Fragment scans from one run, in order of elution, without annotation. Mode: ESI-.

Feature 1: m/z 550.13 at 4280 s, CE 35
#mz|abundance
514.054|100
454.281|84
219.888|54
201.863|22
474.084|11
478.122|9
531.236|9
476.820|8
512.282|8
272.703|7
507.084|7
450.341|6
177.871|5
384.186|5
355.035|4
496.056|4
440.242|3
503.542|3

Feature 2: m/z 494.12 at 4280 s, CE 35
#mz|abundance
456.237|100
458.265|69
457.199|47
455.216|18
476.149|10
409.159|7
450.342|3
387.063|3
447.531|3
420.272|2
436.504|2

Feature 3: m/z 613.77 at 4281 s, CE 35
#mz|abundance
577.583|100
596.299|50
595.351|50
242.247|49
567.890|24
221.963|23
225.177|22
570.627|21
598.513|21
315.189|18
440.902|17
289.351|12
557.477|12
402.483|11
303.125|10
484.849|10
412.316|9
533.220|8

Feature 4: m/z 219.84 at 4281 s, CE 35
#mz|abundance
201.930|100
201.233|38
175.091|6
182.924|4
191.218|4
184.909|4
187.024|4
176.052|3

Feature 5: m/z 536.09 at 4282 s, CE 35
#mz|abundance
499.960|100
498.233|29
439.990|17
482.252|14
432.719|9
518.691|8
177.924|7
477.967|7
220.769|6
259.746|6
474.162|6
428.401|6
490.050|5
198.970|5
257.958|4
489.279|3
243.790|3
281.822|3

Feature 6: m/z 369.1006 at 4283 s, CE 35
#mz|abundance
323.133|100
351.101|17
279.239|4
353.167|4
275.164|3
325.226|3
270.918|3
333.203|2
332.385|2
334.040|2
239.201|2

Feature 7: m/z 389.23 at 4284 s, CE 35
#mz|abundance
371.175|100
353.265|42
275.301|26
299.353|16
247.038|16
351.985|15
241.204|14
343.291|13
345.285|11
336.281|9
170.969|8
257.224|8
305.126|8
274.124|7
229.180|7
326.982|7
227.155|6
357.391|6

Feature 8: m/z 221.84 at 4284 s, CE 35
#mz|abundance
203.786|100
204.991|16
176.879|16
131.033|10
179.154|7
192.135|6
184.888|6
86.974|5
88.999|5
206.852|3
157.027|3
175.215|3
182.949|3
164.982|3
143.114|3
193.173|2

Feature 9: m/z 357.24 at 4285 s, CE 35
#mz|abundance
339.344|100
341.413|14
323.357|10
321.027|6
311.061|6
187.097|4
313.263|4
326.774|4
325.405|3
257.239|3
314.064|3
285.349|2
340.384|2

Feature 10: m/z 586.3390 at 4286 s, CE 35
#mz|abundance
556.393|100
568.341|27
451.342|15
481.257|12
499.359|11
512.127|9
526.385|8
539.997|8
322.283|6
437.303|6
550.266|6
567.540|5
545.854|4
542.105|4
498.006|4
515.047|3
517.608|3
559.420|2

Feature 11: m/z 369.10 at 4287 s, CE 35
#mz|abundance
323.223|100
351.260|28
325.171|3
297.864|2

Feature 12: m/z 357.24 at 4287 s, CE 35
#mz|abundance
339.349|100
323.303|10
341.305|10
321.994|8
285.134|8
297.304|5
315.362|5
242.967|4
261.893|2
313.319|2
257.257|2

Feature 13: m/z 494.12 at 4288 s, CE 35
#mz|abundance
456.361|100
458.274|66
457.247|38
455.426|22
449.341|11
476.129|10
378.365|7
485.075|7
297.335|5
447.758|5
478.314|5
220.005|4
226.881|4
404.249|3
202.796|3
398.176|3
410.271|3
340.147|2

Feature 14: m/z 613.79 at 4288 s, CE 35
#mz|abundance
596.523|100
524.938|74
576.951|71
493.584|63
578.253|59
595.508|56
548.159|41
568.356|30
551.589|27
376.969|26
557.347|24
575.462|20
435.256|19
344.251|19
468.447|15
594.227|14
570.993|11
529.434|10

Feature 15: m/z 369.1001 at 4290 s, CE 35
#mz|abundance
323.160|100
351.283|31
325.100|4
333.126|4
311.966|4
353.025|2
256.147|2

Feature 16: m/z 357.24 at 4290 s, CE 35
#mz|abundance
339.353|100
341.396|9
323.364|8
285.240|4
241.181|3
315.382|3
227.197|2
229.058|2
185.192|2
322.093|2

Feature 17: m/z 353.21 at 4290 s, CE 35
#mz|abundance
335.250|100
337.272|11
317.161|11
273.088|9
309.150|8
311.142|6
336.245|5
297.350|3
274.145|3
316.002|3
215.154|3
197.192|3
281.179|3
277.305|2
211.120|2
241.197|2
239.115|2

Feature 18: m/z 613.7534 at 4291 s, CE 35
#mz|abundance
568.780|100
441.256|89
595.069|72
599.240|58
566.490|54
575.578|52
595.851|49
505.581|43
340.901|35
588.074|32
271.032|30
280.124|28
297.267|27
559.070|27
410.173|26
470.429|25
404.356|19
284.044|18

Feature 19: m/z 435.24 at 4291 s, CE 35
#mz|abundance
335.248|100
389.178|88
417.455|69
416.741|65
399.366|48
380.404|37
400.218|29
321.148|28
152.984|26
306.112|22
373.022|21
353.033|20
382.282|20
238.817|18
391.467|16
359.137|16
341.375|13
194.963|12

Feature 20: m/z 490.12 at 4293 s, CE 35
#mz|abundance
454.287|100
446.219|3
472.027|2

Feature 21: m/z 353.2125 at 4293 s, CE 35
#mz|abundance
335.229|100
337.297|16
259.221|13
273.116|13
317.206|8
257.201|5
307.045|4
269.140|4
309.291|4
316.037|4
170.965|3
317.936|3
314.824|3
295.323|3
274.044|3
283.294|2
297.312|2
152.855|2

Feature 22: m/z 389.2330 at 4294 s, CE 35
#mz|abundance
371.241|100
247.004|21
345.156|19
261.232|14
320.920|13
277.331|11
315.300|10
372.145|10
339.338|9
292.791|9
241.176|9
287.238|8
342.976|8
213.054|8
275.222|7
199.148|6
285.257|5
301.340|5

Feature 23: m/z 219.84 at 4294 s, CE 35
#mz|abundance
182.924|100
74.937|96
203.030|94
182.041|62
187.915|61
177.083|55
176.085|51
160.990|44
189.153|36
180.934|31
172.858|25
150.946|17
157.887|10

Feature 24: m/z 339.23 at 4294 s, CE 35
#mz|abundance
321.352|100
182.986|27
322.811|7
295.109|7
303.948|4
225.112|3
169.986|3
306.352|3
303.347|3
277.344|2
279.313|2
197.993|2
300.692|2

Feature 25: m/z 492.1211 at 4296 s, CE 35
#mz|abundance
456.304|100
454.230|55
455.289|37
457.237|4
371.966|3
446.523|3
447.425|2

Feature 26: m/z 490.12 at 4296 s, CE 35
#mz|abundance
454.158|100
452.297|5
455.127|3
399.348|2

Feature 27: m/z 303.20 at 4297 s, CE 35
#mz|abundance
285.202|100
287.241|4

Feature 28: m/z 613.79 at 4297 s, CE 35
#mz|abundance
595.210|100
570.561|61
611.921|58
481.133|57
539.427|54
546.219|53
536.827|51
517.216|50
575.140|42
490.313|38
578.462|33
606.173|30
544.876|29
584.905|28
559.894|25
524.232|25
548.613|25
587.008|21

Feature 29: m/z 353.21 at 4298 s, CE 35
#mz|abundance
335.339|100
337.360|11
273.140|9
315.986|5
309.258|4
317.224|4
307.055|4
183.045|2
168.932|2
315.018|2

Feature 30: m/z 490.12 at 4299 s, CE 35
#mz|abundance
454.171|100
452.273|3
444.125|2
455.035|2

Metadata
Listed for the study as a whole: food metagenome, blank sample
Acquired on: LTQ-FT (Thermo Fisher Scientific)
This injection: food: Liquid milk; organism: food metagenome
Study: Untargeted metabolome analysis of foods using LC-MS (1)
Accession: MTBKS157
